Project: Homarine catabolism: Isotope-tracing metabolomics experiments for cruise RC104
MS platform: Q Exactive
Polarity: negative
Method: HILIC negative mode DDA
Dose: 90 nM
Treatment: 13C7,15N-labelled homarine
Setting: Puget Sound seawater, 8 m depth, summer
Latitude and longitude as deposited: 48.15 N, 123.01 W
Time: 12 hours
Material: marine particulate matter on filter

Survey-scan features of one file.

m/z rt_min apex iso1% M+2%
112.936 17.27 2.8e4 - -
61.998 17.27 2.7e4 - -
89.013 17.27 2.1e4 - -
108.038 17.27 2.0e4 - -
174.066 17.27 1.9e4 - -
147.030 17.27 1.6e4 - -
160.062 17.27 1.5e4 - -
126.030 17.27 1.5e4 - -
146.054 17.27 1.3e4 - -
221.943 17.27 1.2e4 - -
306.900 17.27 1.2e4 - -
122.966 17.27 1.1e4 - -
141.000 17.31 6.8e4 - -
274.909 17.31 2.3e4 - -
102.987 17.31 1.7e4 - -
255.923 17.33 1.6e4 - -
211.786 17.33 1.5e4 - -
212.019 17.36 3.2e4 - -
146.024 17.36 2.5e4 - -
271.900 17.38 2.1e4 - -
232.964 17.38 1.3e4 - -
212.017 17.40 3.9e4 - -
199.956 17.40 1.3e4 - -
157.010 17.40 1.2e4 - -
208.949 17.44 4.3e4 - -
280.905 17.44 2.0e4 - -
171.138 17.44 1.9e4 - -
117.091 17.44 1.3e4 - -
253.924 17.44 1.2e4 - -
212.025 17.47 1.8e4 - -
263.412 17.47 1.6e4 - -
212.362 17.47 1.2e4 - -
211.279 17.49 5.8e4 - -
92.032 17.49 1.9e4 - -
61.003 17.49 1.5e4 - -
141.029 17.49 1.4e4 - -
156.056 17.49 1.3e4 - -
264.910 17.51 2.7e4 - -
159.030 17.51 1.7e4 - -
251.422 17.51 1.7e4 - -
